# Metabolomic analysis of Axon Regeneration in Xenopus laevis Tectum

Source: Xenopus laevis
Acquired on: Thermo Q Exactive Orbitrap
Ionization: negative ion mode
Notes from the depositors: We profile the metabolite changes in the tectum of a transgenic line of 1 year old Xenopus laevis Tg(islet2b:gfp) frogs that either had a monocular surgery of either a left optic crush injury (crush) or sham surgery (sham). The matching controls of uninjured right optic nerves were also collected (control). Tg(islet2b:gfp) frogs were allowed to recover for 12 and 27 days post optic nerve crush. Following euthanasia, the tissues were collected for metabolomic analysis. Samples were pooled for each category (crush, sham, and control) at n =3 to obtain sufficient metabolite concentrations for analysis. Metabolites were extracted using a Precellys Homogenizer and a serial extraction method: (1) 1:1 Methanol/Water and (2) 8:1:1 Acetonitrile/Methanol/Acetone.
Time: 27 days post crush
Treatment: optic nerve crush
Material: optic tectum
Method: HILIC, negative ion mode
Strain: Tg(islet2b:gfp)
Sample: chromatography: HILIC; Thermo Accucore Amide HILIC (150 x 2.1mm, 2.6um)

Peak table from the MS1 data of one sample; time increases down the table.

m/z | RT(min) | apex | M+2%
108.901 | 14.65 | 6.5e3 | -
104.953 | 14.65 | 6.1e3 | -
170.944 | 14.65 | 5.5e3 | -
70.945 | 14.65 | 4.0e3 | -
80.973 | 14.65 | 4.0e3 | -
121.943 | 14.65 | 3.9e3 | -
171.831 | 14.65 | 3.2e3 | -
169.873 | 14.65 | 3.0e3 | -
192.891 | 14.65 | 2.9e3 | -
789.437 | 14.65 | 2.0e3 | -
187.860 | 14.65 | 1.5e3 | -
87.719 | 14.65 | 1.4e3 | -
207.836 | 14.67 | 3.5e4 | -
218.093 | 14.67 | 3.2e4 | -
136.862 | 14.67 | 2.8e4 | -
164.835 | 14.67 | 2.7e4 | -
128.959 | 14.67 | 2.5e4 | -
161.841 | 14.67 | 2.4e4 | -
180.972 | 14.67 | 2.4e4 | -
188.897 | 14.67 | 2.3e4 | -
159.844 | 14.67 | 2.3e4 | -
123.901 | 14.67 | 1.9e4 | -
209.068 | 14.67 | 1.7e4 | -
421.227 | 14.67 | 1.7e4 | -
258.047 | 14.67 | 1.6e4 | -
162.842 | 14.67 | 1.5e4 | 86
223.849 | 14.67 | 1.3e4 | -
116.927 | 14.67 | 1.3e4 | -
119.034 | 14.67 | 1.3e4 | -
259.817 | 14.67 | 1.2e4 | -
148.007 | 14.67 | 1.2e4 | -
127.000 | 14.67 | 1.2e4 | -
381.160 | 14.67 | 1.1e4 | -
182.022 | 14.67 | 1.0e4 | -
248.961 | 14.67 | 1.0e4 | -
142.909 | 14.67 | 1.0e4 | -
153.868 | 14.67 | 9.5e3 | -
119.946 | 14.67 | 9.5e3 | -
209.833 | 14.67 | 9.4e3 | -
136.861 | 14.67 | 9.0e3 | -
129.975 | 14.67 | 7.5e3 | -
166.915 | 14.67 | 7.3e3 | -
135.970 | 14.67 | 7.3e3 | -
203.799 | 14.67 | 7.0e3 | -
163.838 | 14.67 | 7.0e3 | -
186.103 | 14.67 | 6.7e3 | -
155.865 | 14.67 | 6.4e3 | -
200.119 | 14.67 | 6.1e3 | -
441.682 | 14.67 | 6.1e3 | -
118.930 | 14.67 | 6.0e3 | -
146.965 | 14.67 | 5.8e3 | -
166.834 | 14.67 | 5.6e3 | -
116.003 | 14.67 | 5.6e3 | -
439.685 | 14.67 | 5.3e3 | -
125.899 | 14.67 | 5.3e3 | -
152.883 | 14.67 | 5.2e3 | -
137.008 | 14.67 | 5.1e3 | -
196.947 | 14.67 | 4.9e3 | -
118.000 | 14.67 | 4.9e3 | -
177.844 | 14.67 | 4.8e3 | -
166.836 | 14.67 | 4.6e3 | -
155.873 | 14.67 | 4.5e3 | -
325.185 | 14.67 | 4.5e3 | -
125.898 | 14.67 | 4.5e3 | -
158.846 | 14.67 | 4.4e3 | -
150.886 | 14.67 | 4.4e3 | -
231.932 | 14.67 | 4.4e3 | -
115.920 | 14.67 | 4.3e3 | -
179.841 | 14.67 | 4.2e3 | -
236.096 | 14.67 | 4.2e3 | -
138.859 | 14.67 | 3.8e3 | -
173.084 | 14.67 | 3.6e3 | -
383.157 | 14.67 | 3.5e3 | -
262.976 | 14.67 | 3.4e3 | -
443.679 | 14.67 | 3.2e3 | -
184.019 | 14.67 | 3.2e3 | -
238.932 | 14.67 | 3.1e3 | -
256.994 | 14.67 | 3.0e3 | -
168.831 | 14.67 | 2.9e3 | -
437.688 | 14.67 | 2.9e3 | -
256.822 | 14.67 | 2.8e3 | -
258.819 | 14.67 | 2.7e3 | -
253.827 | 14.67 | 2.6e3 | -
166.833 | 14.67 | 2.6e3 | -
179.840 | 14.67 | 2.5e3 | -
157.862 | 14.67 | 2.5e3 | -
127.896 | 14.67 | 2.3e3 | -
258.991 | 14.67 | 2.2e3 | -
203.844 | 14.67 | 1.9e3 | -
196.072 | 14.67 | 1.9e3 | -
166.860 | 14.67 | 1.7e3 | -
186.864 | 14.67 | 1.6e3 | -
270.065 | 14.67 | 1.6e3 | -
172.941 | 14.67 | 1.6e3 | -
209.827 | 14.67 | 1.2e3 | -
635.853 | 14.67 | 9.7e2 | -
173.828 | 14.67 | 8.7e2 | -
192.019 | 14.69 | 1.6e3 | -
102.956 | 14.72 | 1.5e4 | -
94.989 | 14.72 | 6.9e3 | -
